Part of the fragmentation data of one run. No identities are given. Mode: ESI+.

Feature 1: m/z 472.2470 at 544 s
165.0905 ... 999
147.0820 ... 418
183.1011 ... 407
193.0853 ... 379
211.0969 ... 233
175.0752 ... 182
315.1903 ... 162
101.0237 ... 153
121.0976 ... 143
139.1106 ... 120
351.2108 ... 120
166.0906 ... 116
148.0836 ... 110
123.1127 ... 109
273.1884 ... 108
194.0973 ... 105
119.0865 ... 104
287.1944 ... 92
167.1102 ... 91
333.2072 ... 87
107.0853 ... 86
316.1956 ... 83
297.1912 ... 70
269.1900 ... 62
109.0981 ... 57
333.2644 ... 57
179.0996 ... 51
279.1774 ... 49
207.1175 ... 48
209.1122 ... 47
255.1658 ... 47
352.2161 ... 47
105.0690 ... 46
183.1541 ... 45
125.0458 ... 45
137.1020 ... 45

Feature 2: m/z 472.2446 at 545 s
165.0906 ... 999
147.0801 ... 449
183.1010 ... 351
193.0874 ... 334
101.0223 ... 204
351.2124 ... 176
315.1993 ... 156
166.0914 ... 154
333.2055 ... 142
287.2018 ... 138
107.0839 ... 129
175.0745 ... 127
194.0867 ... 113
119.0827 ... 109
297.1842 ... 92
123.1163 ... 91
149.0949 ... 78
184.0986 ... 75
85.0289 ... 73
121.1011 ... 72
139.1127 ... 70
153.0905 ... 70
137.1021 ... 68
211.0904 ... 63
273.1863 ... 62
148.0856 ... 62
269.1861 ... 62
167.1065 ... 60
139.0802 ... 59
231.1317 ... 59
316.2027 ... 58
135.0760 ... 52
257.1458 ... 48
274.1927 ... 46
207.1198 ... 45
151.1092 ... 42

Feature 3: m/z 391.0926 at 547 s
376.0829 ... 999
358.0643 ... 440
330.0672 ... 366
377.0870 ... 187
302.0800 ... 154
359.0616 ... 115
346.0773 ... 103
333.0724 ... 101
361.0545 ... 97
347.0826 ... 92
373.0822 ... 92
302.0431 ... 90
331.0775 ... 88

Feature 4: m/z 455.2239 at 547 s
165.0904 ... 999
147.0813 ... 363
101.0228 ... 228
107.0839 ... 152
175.0753 ... 152
193.0813 ... 150
183.1011 ... 134
119.0837 ... 109
123.1144 ... 100
137.0936 ... 85
149.1282 ... 73
121.1014 ... 69
211.1025 ... 67
85.0296 ... 65
139.1105 ... 62
166.0974 ... 59
195.1100 ... 57
95.0870 ... 56
333.2064 ... 52
135.1171 ... 48
297.1941 ... 48
123.0768 ... 46
273.1835 ... 44
145.0998 ... 43
316.2061 ... 42
148.0820 ... 42
255.1697 ... 42
91.0537 ... 41
93.0710 ... 40
109.1010 ... 40
176.0831 ... 40
203.1105 ... 38
274.2027 ... 38
191.1104 ... 38
256.1737 ... 38
102.0433 ... 37

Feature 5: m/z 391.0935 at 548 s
376.0778 ... 999
330.0710 ... 331
377.0795 ... 280
358.0741 ... 278
375.0729 ... 125
361.0617 ... 121
302.0736 ... 114
359.0729 ... 101
331.0749 ... 99
183.0265 ... 81
378.0758 ... 67
389.0825 ... 59
303.0779 ... 51
330.2234 ... 37
194.0575 ... 35
347.0818 ... 33
376.2319 ... 32
94.0412 ... 32
81.0823 ... 31
346.0691 ... 31
333.0809 ... 30
348.2021 ... 30
344.0442 ... 29
299.0336 ... 28
331.1448 ... 28
243.0698 ... 28
256.0861 ... 28
210.0862 ... 26
360.0934 ... 26
303.1201 ... 25
345.0489 ... 25
190.0162 ... 23
233.0943 ... 23
377.1857 ... 23
91.0547 ... 23
67.0481 ... 22

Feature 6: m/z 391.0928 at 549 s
376.0780 ... 999
358.0696 ... 239
330.0738 ... 237
302.0767 ... 148
375.0737 ... 142
377.0803 ... 138
361.0603 ... 90
359.0721 ... 87
331.0734 ... 71
303.0857 ... 46
378.0823 ... 41
343.0428 ... 32
333.0580 ... 29
346.0698 ... 28
316.0573 ... 22

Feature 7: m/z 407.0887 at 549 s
389.0869 ... 999
375.0656 ... 234
390.0874 ... 178
407.0937 ... 171
361.0895 ... 134
331.0705 ... 116
329.0605 ... 91
181.0520 ... 90
329.1020 ... 83
348.0761 ... 80
301.0641 ... 78
346.1071 ... 71
357.0596 ... 71
243.0594 ... 69
330.0543 ... 63
195.0703 ... 61
376.0645 ... 61
194.0578 ... 59
314.0423 ... 58
181.0062 ... 50
361.1387 ... 50
210.0963 ... 48
347.0737 ... 47
362.1096 ... 46
346.0612 ... 46
374.0557 ... 45
342.1040 ... 44
195.1174 ... 43
391.0891 ... 42
289.0787 ... 40
363.1063 ... 40

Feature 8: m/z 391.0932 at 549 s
376.0773 ... 999
330.0720 ... 316
358.0704 ... 289
377.0817 ... 179
375.0694 ... 112
302.0792 ... 111
359.0720 ... 66
331.0716 ... 65
361.0634 ... 52
378.0809 ... 42
333.0671 ... 37
303.0775 ... 32
346.0719 ... 24
360.0703 ... 22
389.1091 ... 21
183.0485 ... 20

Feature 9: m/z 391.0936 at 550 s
376.0788 ... 999
330.0708 ... 335
358.0662 ... 305
377.0791 ... 244
375.0676 ... 162
302.0761 ... 111
359.0748 ... 88
361.0551 ... 71
331.0743 ... 60
347.0704 ... 33
389.0914 ... 30
378.0840 ... 28
346.0592 ... 26
183.0268 ... 25
333.0614 ... 23
345.0592 ... 21

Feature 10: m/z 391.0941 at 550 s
376.0770 ... 999
358.0654 ... 315
330.0744 ... 270
377.0814 ... 174
302.0768 ... 134
331.0759 ... 80
375.0707 ... 74
359.0678 ... 74
361.0598 ... 70
303.0799 ... 34
378.0813 ... 30
345.0580 ... 26
347.0791 ... 23
348.0749 ... 23
333.0605 ... 22
346.0648 ... 21
194.0543 ... 20

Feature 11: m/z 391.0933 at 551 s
376.0772 ... 999
358.0678 ... 331
330.0710 ... 261
377.0812 ... 222
302.0774 ... 137
359.0717 ... 127
375.0727 ... 111
361.0500 ... 74
331.0764 ... 70
346.0664 ... 36
303.0820 ... 33
389.0860 ... 32
378.0847 ... 31
183.0302 ... 31

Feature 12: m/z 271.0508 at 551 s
153.0128 ... 999
107.1079 ... 523
121.0257 ... 422
253.0663 ... 382

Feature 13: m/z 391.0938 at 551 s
376.0764 ... 999
358.0653 ... 311
330.0717 ... 296
377.0830 ... 189
302.0785 ... 127
375.0681 ... 82
331.0782 ... 81
361.0566 ... 80
359.0677 ... 71
346.0659 ... 44
389.0797 ... 27
378.1090 ... 26
345.0611 ... 25
303.0773 ... 23
183.0253 ... 22
347.0674 ... 22
378.0734 ... 22

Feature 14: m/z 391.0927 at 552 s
376.0762 ... 999
358.0669 ... 365
330.0724 ... 312
377.0799 ... 208
375.0679 ... 112
302.0799 ... 111
359.0710 ... 76
331.0798 ... 66
361.0507 ... 66
346.0673 ... 45
347.0730 ... 36
378.0797 ... 31
389.0880 ... 31
362.0561 ... 26
360.0646 ... 23
183.0293 ... 22
348.0770 ... 22
303.0809 ... 21

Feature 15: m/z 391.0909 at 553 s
376.0778 ... 999
358.0677 ... 327
330.0705 ... 325
377.0786 ... 215
375.0688 ... 121
302.0759 ... 102
359.0695 ... 94
361.0591 ... 81
331.0756 ... 75
389.0843 ... 41
378.0934 ... 36
183.0314 ... 25
344.0410 ... 24
303.0720 ... 24
347.0776 ... 22
345.0588 ... 21
333.0610 ... 20

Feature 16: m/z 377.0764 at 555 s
359.0746 ... 999
299.0509 ... 302
151.0357 ... 192
331.0796 ... 182
360.0883 ... 180
345.0612 ... 178
327.0535 ... 99
344.0699 ... 84
303.0799 ... 79
288.0638 ... 74
333.0860 ... 68
346.0649 ... 68
181.0105 ... 64
301.0652 ... 63
164.0420 ... 60
316.0491 ... 60
245.0752 ... 58
318.0622 ... 53
332.0799 ... 51
189.1063 ... 51
300.0541 ... 49
361.0744 ... 47
284.0328 ... 46
230.0578 ... 44
317.0905 ... 44
310.0639 ... 42
334.1428 ... 42
272.1014 ... 39
275.0667 ... 38
296.0505 ... 38
258.0464 ... 37
362.0791 ... 37
302.0425 ... 36

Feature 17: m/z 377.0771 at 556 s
359.0766 ... 999
345.0598 ... 430
331.0842 ... 317
327.0451 ... 277
299.0528 ... 165
360.0781 ... 136
316.0622 ... 130
151.0408 ... 129
301.0632 ... 118
328.0642 ... 101
181.0132 ... 90
164.0489 ... 86
361.0699 ... 78
245.0841 ... 76
302.0787 ... 69
344.0631 ... 68
288.0496 ... 65
332.0793 ... 57
300.0683 ... 56
271.0639 ... 54
295.0181 ... 54
346.0596 ... 52
281.0438 ... 50
362.0797 ... 48
153.0155 ... 48
347.0849 ... 44
256.0416 ... 44
347.0335 ... 43
269.0231 ... 41
260.0619 ... 41
147.0418 ... 40
284.0399 ... 39
295.0577 ... 39
303.0832 ... 39
333.0950 ... 39
167.0313 ... 38

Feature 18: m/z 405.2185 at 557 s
81.0686 ... 999
283.2085 ... 974
301.2155 ... 839
123.1166 ... 831
95.0844 ... 812
93.0699 ... 669
131.0829 ... 628
107.0845 ... 537
109.1008 ... 513
105.0691 ... 500
121.1024 ... 499
147.1160 ... 486
199.1436 ... 480
145.1006 ... 470
185.1332 ... 443
109.0647 ... 434
135.1154 ... 420
133.1027 ... 406
119.0866 ... 352
177.1240 ... 334
173.1306 ... 333
159.1144 ... 329
123.0806 ... 319
157.1036 ... 319
69.0687 ... 312
265.1928 ... 312
171.1175 ... 291
83.0830 ... 271
161.1306 ... 259
163.1111 ... 257
135.0766 ... 256
217.1563 ... 245
183.1167 ... 244
223.1438 ... 238
79.0526 ... 234
149.0968 ... 233

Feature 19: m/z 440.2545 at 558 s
301.2153 ... 999
283.2021 ... 369
255.2074 ... 205
123.1158 ... 196
302.2168 ... 184
81.0710 ... 179
265.1924 ... 162
95.0858 ... 149
109.1017 ... 141
121.0978 ... 134
109.0657 ... 132
284.2135 ... 131
145.0957 ... 129
119.0848 ... 124
241.1573 ... 124
137.1280 ... 120
147.1194 ... 120
179.1434 ... 109
107.0860 ... 109
177.1221 ... 100
225.1580 ... 99
227.1446 ... 98
131.0873 ... 94
187.1102 ... 93
93.0713 ... 93
213.1639 ... 93
197.1318 ... 91
217.1569 ... 91
69.0711 ... 88
99.0771 ... 88
135.0794 ... 85
223.1451 ... 83
203.1481 ... 82
199.1442 ... 80
231.1768 ... 79
185.1482 ... 77

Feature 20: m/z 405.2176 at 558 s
301.2134 ... 999
95.0851 ... 978
93.0696 ... 972
81.0701 ... 921
123.1176 ... 874
107.0846 ... 759
109.0636 ... 594
283.2068 ... 557
173.1298 ... 542
119.0856 ... 538
133.1015 ... 537
171.1160 ... 501
109.0986 ... 498
255.2082 ... 497
185.1312 ... 489
131.0863 ... 481
159.1155 ... 481
147.1153 ... 442
105.0685 ... 436
161.1330 ... 415
135.1172 ... 408
199.1449 ... 400
121.0983 ... 398
149.1336 ... 378
189.1247 ... 364
123.0805 ... 340
265.1904 ... 336
197.1310 ... 323
145.0999 ... 320
97.0614 ... 319
183.1118 ... 300
284.2078 ... 292
161.0948 ... 281
187.1470 ... 269
79.0536 ... 262
149.0941 ... 261

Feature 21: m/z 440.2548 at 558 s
301.2155 ... 999
283.2033 ... 608
302.2161 ... 237
123.1182 ... 206
131.0861 ... 179
109.0623 ... 160
284.2053 ... 154
121.0987 ... 146
183.1152 ... 146
107.0835 ... 138
255.2150 ... 131
147.1125 ... 130
177.1204 ... 124
189.1239 ... 121
199.1430 ... 119
93.0697 ... 118
203.1443 ... 118
161.1342 ... 113
223.1488 ... 109
145.0988 ... 97
241.1565 ... 97
191.1452 ... 94
161.0921 ... 90
149.1304 ... 89
135.1208 ... 88
149.0945 ... 88
139.1077 ... 87
109.1034 ... 86
143.0830 ... 86
105.0725 ... 83
81.0688 ... 81
273.2125 ... 78
259.1635 ... 77
227.1468 ... 76
265.1988 ... 75
175.1086 ... 69

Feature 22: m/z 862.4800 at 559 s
405.2271 ... 999
423.2399 ... 322
406.2287 ... 300
301.2189 ... 144
440.2654 ... 144
441.2598 ... 71
422.2546 ... 52
425.2781 ... 50
648.6026 ... 45
739.8903 ... 45
387.2049 ... 44
302.2213 ... 43
424.2315 ... 43
465.3608 ... 37
360.0464 ... 35
407.2290 ... 35
302.2742 ... 35
419.1135 ... 35
442.2328 ... 34

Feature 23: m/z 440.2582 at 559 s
301.2166 ... 999
283.2020 ... 607
265.1944 ... 362
302.2194 ... 312
109.0994 ... 286
123.1160 ... 273
255.2078 ... 241
95.0866 ... 239
133.0988 ... 213
107.0841 ... 197
203.1424 ... 189
145.1018 ... 185
121.0997 ... 181
171.1161 ... 171
93.0722 ... 132
173.1326 ... 127
179.1422 ... 125
163.1099 ... 124
149.1303 ... 123
284.2080 ... 119
147.1196 ... 118
81.0717 ... 117
205.1199 ... 115
105.0699 ... 112
177.1232 ... 108
228.1417 ... 107
161.0907 ... 107
185.1257 ... 105
259.1650 ... 100
129.0741 ... 97
157.0964 ... 95
199.1507 ... 95
139.1120 ... 93
123.0790 ... 92
219.1348 ... 92
119.0839 ... 91

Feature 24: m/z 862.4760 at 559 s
405.2232 ... 999
423.2388 ... 401
440.2654 ... 351
301.2170 ... 345
406.2338 ... 310
441.2812 ... 72
425.2043 ... 61
520.8497 ... 59
301.3195 ... 55
425.2453 ... 53
267.1349 ... 52
424.2350 ... 50
440.4877 ... 46

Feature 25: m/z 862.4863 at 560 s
405.2253 ... 999
406.2196 ... 352
440.2631 ... 316
440.3060 ... 227
301.2136 ... 221
423.2297 ... 203
423.2686 ... 134
441.2722 ... 130
424.2781 ... 93
320.2523 ... 70
424.2375 ... 60
302.2224 ... 58
407.2274 ... 56
514.1860 ... 54

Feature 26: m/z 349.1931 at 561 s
245.1150 ... 999
331.1886 ... 202
246.1180 ... 153
99.0771 ... 102
207.0987 ... 96
191.1032 ... 90
303.1853 ... 90
189.1185 ... 76
227.1034 ... 76
187.0719 ... 63
313.1755 ... 62
107.0835 ... 61
231.0993 ... 60
243.1109 ... 58
171.0745 ... 57
218.1451 ... 53
244.1861 ... 52
257.1040 ... 50
143.0894 ... 47
330.1978 ... 47
229.1384 ... 45
177.0524 ... 44
281.1800 ... 42
301.1725 ... 42
203.0672 ... 41
180.1127 ... 41
147.0490 ... 40
233.1148 ... 38
259.1343 ... 38
83.0823 ... 37

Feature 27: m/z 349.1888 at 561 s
245.1162 ... 999
331.1861 ... 240
246.1221 ... 122
227.1086 ... 111
207.0963 ... 109
313.1752 ... 99
332.1885 ... 94
243.1021 ... 89
229.1193 ... 86
231.1053 ... 83
191.1029 ... 79
332.2276 ... 73
233.1111 ... 73
215.1048 ... 69
199.0967 ... 55
99.0802 ... 54
303.1942 ... 52
257.1115 ... 52
119.0813 ... 47
259.2410 ... 46
217.1465 ... 44
159.0777 ... 43
232.1054 ... 43
81.0813 ... 42
305.2699 ... 42
188.1406 ... 41
217.0707 ... 41
65.0367 ... 38
261.1438 ... 38
259.1330 ... 37
71.0520 ... 36
189.0865 ... 36
303.2627 ... 36
185.0890 ... 35
170.0975 ... 33
97.0675 ... 32

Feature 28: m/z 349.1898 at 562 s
245.1158 ... 999
331.1908 ... 205
246.1198 ... 152
207.0995 ... 116
313.1763 ... 92
217.1243 ... 85
227.1037 ... 85
332.1881 ... 82
99.0779 ... 75
233.1154 ... 68
243.1358 ... 57
231.1041 ... 51
259.1320 ... 50
191.1069 ... 49
209.0965 ... 44
187.0777 ... 44
303.1996 ... 43
314.1929 ... 39
219.1085 ... 37
295.1665 ... 35
189.0920 ... 34
193.0831 ... 34
113.0960 ... 32
247.1226 ... 32
192.1156 ... 31
107.0871 ... 31
257.1143 ... 31
125.0931 ... 28
173.1102 ... 28
177.0910 ... 28
205.1171 ... 28
143.0844 ... 27
230.1130 ... 27
165.1010 ... 26
95.0834 ... 26
232.1054 ... 25

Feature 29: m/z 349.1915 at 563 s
245.1165 ... 999
331.1873 ... 251
246.1218 ... 158
233.1150 ... 77
227.1068 ... 73
313.1768 ... 63
332.1933 ... 60
99.0812 ... 59
231.1019 ... 58
189.0894 ... 54
217.1213 ... 49
229.1192 ... 49
207.1039 ... 49
191.1034 ... 47
215.1051 ... 47
303.1969 ... 40
243.1020 ... 37
161.0985 ... 34
113.0970 ... 30
187.0752 ... 26
233.1531 ... 26
259.1288 ... 26
232.1042 ... 26
199.1075 ... 23
208.1053 ... 23
205.0864 ... 22
247.1272 ... 21

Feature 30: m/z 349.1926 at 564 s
245.1169 ... 999
331.1900 ... 239
246.1218 ... 184
207.1054 ... 92
233.1147 ... 86
313.1799 ... 78
231.1011 ... 69
227.1034 ... 64
332.1946 ... 63
189.0928 ... 55
243.1029 ... 54
99.0817 ... 54
217.1192 ... 53
259.1295 ... 42
215.1108 ... 40
303.1898 ... 40
187.0734 ... 35
232.1039 ... 33
247.1219 ... 32
243.1428 ... 30
229.1212 ... 30
107.0871 ... 28
257.1105 ... 28
314.1815 ... 25
161.0933 ... 24
95.0870 ... 22
113.0961 ... 21
69.0700 ... 21

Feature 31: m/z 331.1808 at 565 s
245.1160 ... 999
331.1821 ... 286
231.1072 ... 182
227.1073 ... 136
189.0900 ... 129
233.1156 ... 125
246.1133 ... 125
167.0652 ... 109
303.1909 ... 108
67.0527 ... 99
99.0827 ... 90
229.1161 ... 83
113.0953 ... 82
177.0841 ... 72
207.1121 ... 72
313.1824 ... 68
215.1133 ... 64
126.9846 ... 63
219.0980 ... 62
259.1386 ... 62
315.0487 ... 60
72.0548 ... 58
195.1124 ... 58
179.0866 ... 57
260.1821 ... 57
315.1979 ... 57
181.0922 ... 56
201.0885 ... 56
313.1535 ... 56
121.0648 ... 55
193.0825 ... 55

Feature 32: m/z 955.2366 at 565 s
485.1072 ... 999
809.1888 ... 678
486.1086 ... 350
810.1935 ... 299
325.0918 ... 207
163.0401 ... 174
811.2017 ... 52
487.1348 ... 44
647.1456 ... 38
147.0669 ... 37
811.1230 ... 34

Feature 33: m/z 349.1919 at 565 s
245.1162 ... 999
331.1886 ... 268
246.1195 ... 166
207.0990 ... 106
313.1716 ... 102
303.1948 ... 75
99.0799 ... 64
217.1207 ... 55
233.1163 ... 54
332.1907 ... 51
227.1065 ... 50
243.1003 ... 49
232.1050 ... 48
259.1332 ... 41
231.1047 ... 39
215.1049 ... 39
113.0951 ... 38
229.1199 ... 34
243.1397 ... 34
161.0953 ... 32
71.0481 ... 31
257.1168 ... 30
107.0831 ... 28
189.0908 ... 28
247.1219 ... 25
203.0668 ... 25
304.1974 ... 24
225.1287 ... 24
314.1844 ... 22
191.1072 ... 22
97.0643 ... 22
199.1125 ... 21
241.1175 ... 21

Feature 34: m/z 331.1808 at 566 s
245.1162 ... 999
246.1196 ... 211
207.0991 ... 163
217.1233 ... 119
167.0629 ... 105
259.1326 ... 89
247.1262 ... 88
257.1122 ... 86
313.1930 ... 83
71.0497 ... 79
271.1270 ... 79
98.0986 ... 74
303.1844 ... 70
232.1100 ... 69
243.1017 ... 69
231.0937 ... 66
225.1169 ... 62
267.2020 ... 61
191.0653 ... 60
295.1655 ... 57
199.1064 ... 55
159.0813 ... 54
227.1227 ... 54
233.1268 ... 53
83.0872 ... 52
165.0831 ... 52
248.1232 ... 49
315.1974 ... 48
304.1979 ... 47
79.0551 ... 46
95.0830 ... 46
213.1275 ... 46

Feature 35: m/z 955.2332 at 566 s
485.1024 ... 999
809.1845 ... 764
810.2005 ... 455
486.1049 ... 289
325.0930 ... 177
163.0410 ... 171
647.1653 ... 149
811.1851 ... 147
487.1064 ... 55
811.2668 ... 47
812.1935 ... 45
326.0844 ... 43
809.4550 ... 42
85.0275 ... 39
648.3400 ... 39
135.0627 ... 37
648.1755 ... 31
355.1174 ... 30
870.2228 ... 30
810.6143 ... 30

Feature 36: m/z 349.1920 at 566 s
245.1154 ... 999
331.1895 ... 171
246.1209 ... 119
207.0992 ... 83
99.0807 ... 69
313.1771 ... 65
332.1907 ... 56
217.1199 ... 53
233.1172 ... 50
227.1077 ... 49
259.1335 ... 41
215.1053 ... 36
231.0981 ... 34
243.0998 ... 29
303.1922 ... 28
71.0478 ... 28
189.0881 ... 27
229.1192 ... 26
243.1351 ... 25
232.1063 ... 25
113.0955 ... 25
257.1159 ... 24
161.0951 ... 24
234.1180 ... 20

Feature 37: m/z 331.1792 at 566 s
245.1179 ... 999
246.1263 ... 246
217.1211 ... 135
233.1136 ... 135
99.0777 ... 106
303.1958 ... 103
234.1147 ... 97
199.1043 ... 92
207.1015 ... 88
164.1397 ... 86
316.0532 ... 84
215.1026 ... 80
121.1074 ... 79
315.0363 ... 76
71.0489 ... 74
227.1130 ... 72
203.1174 ... 71
189.0896 ... 69
113.0942 ... 67
193.0938 ... 67
209.0915 ... 67
181.1028 ... 65
216.1096 ... 65
217.0864 ... 65
189.1166 ... 64
205.0834 ... 63
81.0694 ... 62
85.0306 ... 62
205.1130 ... 62
243.1195 ... 61
159.1110 ... 56
169.1268 ... 56
231.0957 ... 56
229.1195 ... 55
259.1263 ... 55
271.0793 ... 55

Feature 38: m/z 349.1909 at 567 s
245.1167 ... 999
331.1887 ... 285
246.1195 ... 136
313.1743 ... 81
233.1145 ... 70
332.1932 ... 67
207.1046 ... 61
99.0797 ... 59
71.0486 ... 57
303.1926 ... 57
243.0984 ... 53
217.1212 ... 43
227.1062 ... 41
113.0963 ... 40
215.1071 ... 40
259.1281 ... 34
231.1021 ... 33
199.1136 ... 32
205.0863 ... 30
201.0826 ... 30
232.1053 ... 29
189.0895 ... 29
247.1264 ... 24
229.1219 ... 24
209.0912 ... 23
219.0954 ... 23
107.0868 ... 23
228.1094 ... 22
257.1125 ... 22

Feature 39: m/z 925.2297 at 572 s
455.0966 ... 999
779.1754 ... 709
163.0386 ... 345
325.0896 ... 297
780.1830 ... 255
456.0984 ... 250
437.0878 ... 151
457.1097 ... 77
425.0824 ... 77
781.1925 ... 75
780.3292 ... 68
617.1390 ... 57
309.0908 ... 50
438.0879 ... 44
617.2249 ... 41
435.1155 ... 37
782.1351 ... 37
326.1156 ... 36
619.0859 ... 36
164.0437 ... 34
325.1791 ... 34

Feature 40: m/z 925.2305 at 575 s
455.0960 ... 999
779.1774 ... 497
780.1835 ... 351
163.0397 ... 304
325.0941 ... 152
780.2994 ... 150
781.1750 ... 145
456.0985 ... 137
164.0578 ... 69
437.0871 ... 68
425.0795 ... 64
617.1487 ... 59
780.4505 ... 59
457.1343 ... 57
437.2991 ... 56
438.1361 ... 56
583.1144 ... 52
782.1481 ... 51
455.3460 ... 50

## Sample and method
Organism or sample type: Eremophila platycalyx
Instrument: micrOTOF-Q II
Setting: eremean
Material: leaf extract
Phylogenetic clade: h11
Title: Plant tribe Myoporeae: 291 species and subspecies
